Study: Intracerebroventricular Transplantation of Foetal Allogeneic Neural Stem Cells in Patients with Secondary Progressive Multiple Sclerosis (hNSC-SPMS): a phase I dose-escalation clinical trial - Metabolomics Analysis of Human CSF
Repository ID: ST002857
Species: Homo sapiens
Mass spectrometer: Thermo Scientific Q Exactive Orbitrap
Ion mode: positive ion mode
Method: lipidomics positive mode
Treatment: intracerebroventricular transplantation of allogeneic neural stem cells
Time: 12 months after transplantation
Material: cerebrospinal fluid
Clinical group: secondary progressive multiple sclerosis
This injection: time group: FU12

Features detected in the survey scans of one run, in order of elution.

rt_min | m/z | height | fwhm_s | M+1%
4.50 | 212.037 | 2.3e4 | 40 | -
4.50 | 193.007 | 2.3e4 | 35 | -
4.50 | 387.180 | 2.0e4 | 70 | -
4.50 | 220.170 | 1.8e4 | 31 | -
4.50 | 266.120 | 1.8e4 | 40 | -
4.50 | 457.199 | 1.8e4 | 64 | -
4.50 | 219.074 | 1.8e4 | 21 | -
4.50 | 430.244 | 1.7e4 | 20 | -
4.50 | 337.058 | 1.7e4 | 20 | -
4.50 | 348.099 | 1.6e4 | 23 | -
4.50 | 221.135 | 1.5e4 | 31 | -
4.50 | 153.102 | 1.4e4 | 18 | -
4.50 | 216.053 | 1.2e4 | 16 | -
4.52 | 141.139 | 8.9e4 | 90 | -
4.52 | 248.051 | 1.9e4 | 17 | -
4.52 | 444.151 | 1.6e4 | 21 | -
4.52 | 288.066 | 1.5e4 | 22 | -
4.52 | 373.081 | 1.5e4 | 9 | -
4.54 | 485.273 | 2.3e5 | 81 | 19
4.54 | 436.234 | 1.3e5 | 78 | -
4.54 | 420.246 | 8.8e4 | 85 | 19
4.54 | 228.020 | 3.9e4 | 69 | -
4.54 | 501.233 | 3.0e4 | 48 | -
4.54 | 467.243 | 2.2e4 | 77 | -
4.54 | 570.458 | 2.2e4 | 74 | -
4.54 | 453.117 | 1.6e4 | 20 | -
4.54 | 211.194 | 1.6e4 | 25 | -
4.54 | 244.191 | 1.6e4 | 77 | -
4.54 | 528.323 | 1.4e4 | 13 | -
4.56 | 467.262 | 1.1e5 | 87 | 20
4.56 | 642.343 | 5.5e4 | 83 | -
4.56 | 504.208 | 2.8e4 | 51 | -
4.56 | 136.940 | 1.9e4 | 30 | -
4.56 | 241.173 | 1.5e4 | 60 | -
4.56 | 238.070 | 1.2e4 | 10 | -
4.56 | 570.190 | 1.2e4 | 10 | -
4.58 | 225.196 | 5.0e4 | 99 | -
4.58 | 419.227 | 3.8e4 | 87 | -
4.58 | 538.317 | 2.5e4 | 78 | -
4.58 | 220.140 | 1.8e4 | 33 | -
4.58 | 496.421 | 1.6e4 | 70 | -
4.58 | 181.170 | 1.2e4 | 14 | -
4.60 | 461.290 | 1.2e5 | 90 | -
4.60 | 441.176 | 4.7e4 | 44 | -
4.60 | 575.320 | 2.2e4 | 73 | -
4.60 | 721.414 | 1.5e4 | 60 | -
4.60 | 279.232 | 1.5e4 | 7 | -
4.60 | 359.186 | 1.5e4 | 8 | -
4.63 | 313.144 | 2.3e4 | 102 | -
4.63 | 241.098 | 1.7e4 | 43 | -
4.63 | 156.138 | 1.5e4 | 68 | -
4.65 | 251.164 | 2.5e5 | 96 | 17
4.65 | 290.082 | 7.2e4 | 62 | -
4.65 | 437.139 | 7.1e4 | 49 | -
4.65 | 299.164 | 6.0e4 | 85 | -
4.65 | 472.132 | 2.3e4 | 61 | -
4.65 | 452.123 | 2.0e4 | 51 | -
4.65 | 158.154 | 1.9e4 | 74 | -
4.65 | 419.207 | 1.8e4 | 65 | -
4.65 | 284.186 | 1.8e4 | 40 | -
4.65 | 440.359 | 1.4e4 | 16 | -
4.67 | 155.154 | 2.7e5 | 91 | 11
4.67 | 247.051 | 1.8e5 | 70 | -
4.67 | 477.189 | 6.2e4 | 53 | -
4.67 | 226.180 | 4.1e4 | 102 | -
4.67 | 184.170 | 3.6e4 | 85 | -
4.67 | 702.400 | 3.0e4 | 83 | -
4.67 | 257.168 | 2.7e4 | 125 | -
4.67 | 463.163 | 2.4e4 | 42 | -
4.67 | 424.364 | 1.5e4 | 66 | -
4.67 | 297.243 | 1.5e4 | 76 | -
4.67 | 439.188 | 1.4e4 | 16 | -
4.67 | 311.314 | 1.2e4 | 7 | -
4.69 | 225.209 | 2.7e4 | 57 | -
4.69 | 433.109 | 2.6e4 | 40 | -
4.69 | 399.347 | 1.7e4 | 69 | -
4.69 | 231.068 | 1.6e4 | 22 | -
4.71 | 419.262 | 1.6e5 | 89 | -
4.71 | 418.223 | 1.5e5 | 86 | -
4.71 | 435.142 | 1.4e5 | 55 | 35
4.71 | 173.096 | 4.0e4 | 90 | -
4.71 | 290.269 | 3.5e4 | 103 | -
4.71 | 678.364 | 3.2e4 | 91 | -
4.71 | 204.020 | 3.2e4 | 72 | -
4.71 | 438.142 | 2.3e4 | 43 | -
4.71 | 480.927 | 1.8e4 | 31 | -
4.73 | 451.120 | 5.0e4 | 46 | -
4.73 | 478.139 | 4.5e4 | 31 | -
4.73 | 271.051 | 3.8e4 | 68 | -
4.76 | 218.070 | 1.5e5 | 34 | -
4.76 | 459.187 | 1.2e5 | 47 | 36
4.76 | 237.101 | 8.8e4 | 14 | -
4.76 | 146.154 | 8.7e4 | 56 | -
4.76 | 204.090 | 6.9e4 | 44 | -
4.76 | 249.254 | 6.6e4 | 8 | -
4.76 | 236.073 | 6.5e4 | 10 | -
4.76 | 475.165 | 6.4e4 | 8 | -
4.76 | 321.080 | 5.7e4 | 5 | -
4.76 | 239.126 | 5.2e4 | 35 | -
4.76 | 235.238 | 4.9e4 | 7 | -
4.76 | 201.109 | 4.7e4 | 5 | -
4.76 | 209.201 | 4.5e4 | 140 | -
4.76 | 255.103 | 4.5e4 | 30 | -
4.76 | 199.039 | 4.1e4 | 33 | -
4.76 | 323.077 | 3.9e4 | 9 | -
4.76 | 256.185 | 3.8e4 | 9 | -
4.76 | 213.057 | 3.1e4 | 5 | -
4.76 | 278.128 | 3.1e4 | 40 | -
4.76 | 222.065 | 3.1e4 | 4 | -
4.76 | 266.145 | 2.7e4 | 38 | -
4.76 | 457.153 | 2.7e4 | 38 | -
4.76 | 205.067 | 2.0e4 | 48 | -
4.76 | 240.076 | 1.9e4 | 33 | -
4.78 | 181.029 | 2.4e5 | 5 | -
4.78 | 161.066 | 1.9e5 | 5 | -
4.78 | 185.083 | 1.9e5 | 5 | -
4.78 | 175.064 | 1.9e5 | 7 | -
4.78 | 165.051 | 1.8e5 | 7 | -
4.78 | 140.002 | 1.8e5 | 5 | -
4.78 | 218.107 | 1.7e5 | 7 | -
4.78 | 159.033 | 1.7e5 | 5 | -
4.78 | 235.122 | 1.6e5 | 7 | -
4.78 | 301.045 | 1.6e5 | 5 | -
4.78 | 326.094 | 1.5e5 | 5 | -
4.78 | 319.056 | 1.5e5 | 5 | -
4.78 | 237.138 | 1.4e5 | 7 | -
4.78 | 303.078 | 1.4e5 | 7 | -
4.78 | 241.086 | 1.3e5 | 5 | -
4.78 | 342.072 | 1.3e5 | 5 | -
4.78 | 177.080 | 1.3e5 | 7 | -
4.78 | 158.049 | 1.1e5 | 5 | -
4.78 | 260.154 | 1.1e5 | 7 | -
4.78 | 143.055 | 1.0e5 | 5 | -
4.78 | 217.112 | 9.6e4 | 7 | -
4.78 | 277.169 | 8.4e4 | 7 | -
4.78 | 140.986 | 8.3e4 | 8 | -
4.78 | 216.091 | 7.7e4 | 7 | -
4.78 | 279.185 | 7.4e4 | 7 | -
4.78 | 160.017 | 7.4e4 | 8 | -
4.78 | 319.018 | 7.0e4 | 5 | -
4.78 | 379.075 | 6.0e4 | 5 | -
4.78 | 179.077 | 5.9e4 | 8 | -
4.78 | 201.097 | 5.7e4 | 7 | -
4.78 | 279.112 | 5.7e4 | 5 | -
4.78 | 261.155 | 5.6e4 | 7 | -
4.78 | 158.973 | 5.5e4 | 7 | -
4.78 | 241.123 | 5.3e4 | 13 | -
4.78 | 258.138 | 5.2e4 | 7 | -
4.78 | 179.048 | 5.1e4 | 7 | -
4.78 | 142.035 | 5.1e4 | 13 | -
4.78 | 247.114 | 5.1e4 | 34 | -
4.78 | 198.080 | 4.9e4 | 5 | -
4.78 | 238.061 | 4.8e4 | 7 | -
4.78 | 195.054 | 4.5e4 | 7 | -
4.78 | 285.067 | 4.4e4 | 5 | -
4.78 | 496.341 | 4.2e4 | 5 | -
4.78 | 221.160 | 4.1e4 | 5 | -
4.78 | 163.064 | 3.1e4 | 8 | -
4.78 | 222.093 | 2.7e4 | 34 | -
4.78 | 524.372 | 2.5e4 | 5 | -
4.80 | 178.050 | 1.8e5 | 7 | -
4.80 | 141.984 | 1.7e5 | 5 | -
4.80 | 158.012 | 1.4e5 | 7 | -
4.80 | 220.028 | 1.4e5 | 5 | -
4.80 | 161.015 | 1.3e5 | 5 | -
4.80 | 181.015 | 1.2e5 | 7 | -
4.80 | 247.167 | 1.1e5 | 12 | -
4.80 | 241.036 | 1.0e5 | 7 | -
4.80 | 155.996 | 9.8e4 | 7 | -
4.80 | 175.986 | 9.3e4 | 5 | -
4.80 | 197.022 | 9.0e4 | 5 | -
4.80 | 180.046 | 8.8e4 | 7 | -
4.80 | 157.975 | 8.0e4 | 5 | -
4.80 | 183.010 | 7.5e4 | 5 | -
4.80 | 140.996 | 7.3e4 | 5 | -
4.80 | 216.053 | 6.3e4 | 5 | -
4.80 | 175.002 | 6.1e4 | 5 | -
4.80 | 176.983 | 5.9e4 | 8 | -
4.80 | 160.007 | 5.5e4 | 5 | -
4.80 | 204.994 | 5.4e4 | 5 | -
4.80 | 183.048 | 5.0e4 | 4 | -
4.80 | 237.064 | 4.7e4 | 5 | -
4.80 | 261.181 | 4.2e4 | 7 | -
4.80 | 157.991 | 4.0e4 | 5 | -
4.80 | 216.028 | 3.9e4 | 7 | -
4.80 | 182.022 | 3.7e4 | 7 | -
4.80 | 177.981 | 3.2e4 | 5 | -
4.80 | 284.332 | 2.6e4 | 5 | -
4.82 | 146.165 | 4.2e4 | 5 | -
4.84 | 154.120 | 4.8e4 | 9 | -
4.84 | 280.954 | 4.8e4 | 7 | -
4.84 | 140.105 | 4.4e4 | 8 | -
4.84 | 281.952 | 2.2e4 | 7 | -
4.84 | 206.989 | 1.5e4 | 7 | -
4.84 | 246.982 | 1.2e4 | 7 | -
4.86 | 164.921 | 6.1e4 | 9 | -
